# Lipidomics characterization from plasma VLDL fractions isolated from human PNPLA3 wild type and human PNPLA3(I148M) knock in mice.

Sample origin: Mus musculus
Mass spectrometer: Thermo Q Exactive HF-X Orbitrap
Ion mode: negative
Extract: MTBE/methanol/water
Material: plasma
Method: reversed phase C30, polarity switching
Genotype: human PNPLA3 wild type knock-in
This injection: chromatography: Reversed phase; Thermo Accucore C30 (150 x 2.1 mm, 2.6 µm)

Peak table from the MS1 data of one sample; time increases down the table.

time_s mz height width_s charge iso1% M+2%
976 859.628 5.3e4 4 - - -
977 315.082 7.9e4 7 - - -
977 218.078 7.1e4 15 - - -
977 920.951 7.0e4 15 - - -
977 260.916 6.0e4 6 - - -
978 245.989 7.9e4 9 - - -
979 858.623 1.2e5 9 - - -
979 540.857 6.5e4 9 - - -
980 735.582 1.0e5 95 - - -
980 509.494 9.6e4 30 - - -
980 610.843 7.6e4 35 - - -
982 353.955 1.1e5 51 - - -
982 458.894 6.7e4 7 - - -
983 634.881 6.1e4 11 - - -
984 358.087 8.5e4 43 - - -
984 287.070 8.3e4 18 - - -
984 329.158 7.9e4 20 - - -
984 492.856 7.8e4 9 - - -
984 482.958 7.5e4 16 - - -
984 203.060 7.1e4 30 - - -
984 500.907 6.3e4 17 - - -
984 638.812 5.7e4 11 - - -
985 843.660 1.7e5 13 - - -
985 249.023 1.3e5 9 - - -
985 249.117 1.1e5 68 - - -
985 228.905 6.1e4 10 - - -
985 237.931 5.5e4 6 - - -
988 227.028 7.4e4 15 - - -
989 844.664 1.3e5 12 - - -
989 278.111 6.7e4 5 - - -
989 534.932 6.4e4 16 - - -
990 248.831 1.1e5 4 - - -
990 313.047 8.9e4 4 - - -
990 454.436 5.4e4 8 - - -
991 709.648 9.4e4 21 - - -
991 616.870 7.4e4 5 - - -
992 301.529 6.9e4 8 - - -
993 224.814 1.3e5 7 - - -
993 247.796 9.5e4 12 - - -
993 287.070 7.0e4 9 - - -
993 250.159 1.1e5 159 - - -
993 331.113 6.2e4 10 - - -
994 688.958 1.1e5 86 - - -
995 425.401 9.6e4 15 - - -
996 358.899 9.1e4 7 - - -
996 247.984 7.8e4 11 - - -
997 498.785 1.6e5 6 - - -
997 249.214 8.7e4 23 - - -
997 317.966 8.6e4 9 - - -
997 273.121 7.0e4 8 - - -
998 257.939 2.0e5 35 - - -
998 202.918 1.3e5 35 - - -
998 352.854 1.2e5 7 - - -
998 218.078 8.2e4 16 - - -
998 301.525 8.0e4 16 - - -
998 231.049 6.2e4 20 - - -
998 610.843 6.2e4 11 - - -
999 232.932 1.2e5 13 - - -
999 230.041 7.5e4 20 - - -
999 415.925 6.7e4 13 - - -
999 535.935 6.0e4 25 - - -
1000 350.868 1.2e5 6 - - -
1000 817.645 1.0e5 10 - - -
1000 258.916 9.1e4 6 - - -
1000 468.451 7.0e4 21 - - -
1000 500.907 6.3e4 13 - - -
1001 249.010 1.8e5 11 - - -
1001 560.876 1.7e5 9 - - -
1001 802.575 9.9e4 5 - - -
1001 247.796 9.0e4 8 - - -
1001 616.869 7.2e4 6 - - -
1002 756.945 1.1e5 203 - - -
1002 484.955 9.8e4 22 - - -
1002 259.936 7.4e4 8 - - -
1002 482.958 6.0e4 16 - - -
1003 253.145 1.1e5 11 - - -
1003 325.184 9.6e4 104 - - -
1004 582.909 7.3e4 28 - - -
1004 385.939 5.7e4 7 - - -
1005 523.510 7.0e4 12 - - -
1006 582.882 7.3e4 26 - - -
1007 701.585 8.1e4 60 - - -
1007 762.601 7.4e4 9 - - -
1008 362.942 6.8e4 28 - - -
1009 218.078 8.5e4 19 - - -
1009 413.091 9.1e4 47 - - -
1009 230.098 6.0e4 19 - - -
1009 472.937 5.4e4 7 - - -
1010 329.158 7.7e4 11 - - -
1010 602.853 7.5e4 8 - - -
1010 638.812 7.4e4 8 - - -
1011 314.109 5.6e4 8 - - -
1012 230.041 8.8e4 9 - - -
1012 523.510 7.1e4 7 - - -
1012 610.843 6.5e4 11 - - -
1013 804.592 2.0e5 5 1 41 -
1013 843.660 1.0e5 8 - - -
1013 285.909 1.0e5 34 - - -
1013 386.130 7.3e4 15 - - -
1013 238.932 6.7e4 9 - - -
1013 719.587 6.3e4 13 - - -
1013 301.526 6.0e4 10 - - -
1014 427.157 7.8e4 11 - - -
1014 590.897 7.3e4 10 - - -
1015 840.947 9.7e4 49 - - -
1015 709.647 8.2e4 39 - - -
1016 317.966 7.4e4 7 - - -
1016 367.907 6.0e4 15 - - -
1016 514.893 1.4e5 6 - - -
1016 232.932 8.7e4 27 - - -
1016 540.924 5.8e4 9 - - -
1018 288.936 9.4e4 16 - - -
1018 304.914 8.3e4 9 - - -
1019 552.943 8.2e4 25 - - -
1019 372.127 7.9e4 46 - - -
1019 439.889 7.1e4 8 - - -
1020 778.577 7.4e4 5 - - -
1020 428.102 6.6e4 30 - - -
1020 306.919 6.0e4 8 - - -
1021 224.818 1.5e5 45 - - -
1021 239.903 7.1e4 15 - - -
1021 640.810 7.1e4 24 - - -
1021 393.943 5.0e4 11 - - -
1022 690.955 8.1e4 6 - - -
1022 762.603 7.6e4 26 - - -
1023 925.664 2.5e5 10 1 52 -
1023 457.167 1.1e5 29 - - -
1023 797.653 9.4e4 4 - - -
1023 287.070 9.3e4 15 - - -
1023 482.958 7.1e4 4 - - -
1023 536.929 1.4e5 11 - - -
1023 249.214 8.8e4 10 - - -
1024 228.905 1.1e5 9 - - -
1024 538.927 1.1e5 37 - - -
1024 860.686 9.8e4 9 - - -
1024 225.897 6.9e4 9 - - -
1024 425.400 6.7e4 11 - - -
1024 245.989 5.7e4 7 - - -
1024 209.927 5.3e4 9 - - -
1025 248.729 1.3e5 40 - - -
1025 688.958 1.1e5 19 - - -
1025 652.829 9.5e4 39 - - -
1025 793.630 8.4e4 34 - - -
1025 472.936 7.8e4 6 - - -
1026 701.585 9.2e4 7 - - -
1026 208.073 7.8e4 6 - - -
1026 500.907 7.6e4 13 - - -
1026 658.821 6.8e4 8 - - -
1026 334.027 6.1e4 11 - - -
1027 362.876 1.2e5 125 - - -
1027 266.910 9.5e4 61 - - -
1027 427.972 8.2e4 8 - - -
1027 536.864 7.9e4 25 - - -
1027 427.157 7.1e4 8 - - -
1028 731.622 1.2e5 14 - - -
1029 249.010 1.9e5 18 - - -
1029 770.961 9.2e4 30 - - -
1029 693.652 8.0e4 7 - - -
1030 610.843 7.1e4 18 - - -
1031 209.154 8.9e4 63 - - -
1031 640.810 7.8e4 7 - - -
1031 854.675 2.4e5 5 1 43 -
1031 780.593 1.8e5 8 - - -
1031 241.095 7.4e4 5 - - -
1031 411.385 7.2e4 12 - - -
1032 550.945 9.5e4 31 - - -
1032 306.919 7.1e4 6 - - -
1032 602.854 7.1e4 14 - - -
1033 402.886 6.4e4 6 - - -
1034 458.895 6.3e4 8 - - -
1035 248.949 2.2e5 15 - - -
1035 287.070 1.0e5 33 - - -
1035 218.078 7.4e4 20 - - -
1035 231.048 6.1e4 21 - - -
1036 230.041 7.3e4 33 - - -
1037 899.649 1.3e5 8 1 52 -
1037 468.451 9.4e4 26 - - -
1037 386.130 6.4e4 5 - - -
1038 249.014 1.1e5 5 - - -
1038 550.880 1.0e5 21 - - -
1038 736.586 7.5e4 4 - - -
1038 537.526 6.3e4 6 - - -
1038 300.082 1.0e5 65 - - -
1038 427.972 8.7e4 17 - - -
1038 292.090 6.1e4 19 - - -
1039 427.156 8.4e4 28 - - -
1039 219.098 8.2e4 29 - - -
1040 253.089 7.4e4 10 - - -
1041 249.010 1.5e5 17 - - -
1041 249.117 1.1e5 38 - - -
1041 582.909 7.8e4 14 - - -
1041 317.966 7.6e4 19 - - -
1041 466.944 6.9e4 11 - - -
1042 568.893 1.1e5 73 - - -
1042 230.097 8.1e4 43 - - -
1042 719.587 6.6e4 19 - - -
1042 203.060 5.5e4 12 - - -
1043 249.214 9.8e4 17 - - -
1043 756.592 9.3e4 5 - - -
1043 690.955 7.1e4 17 - - -
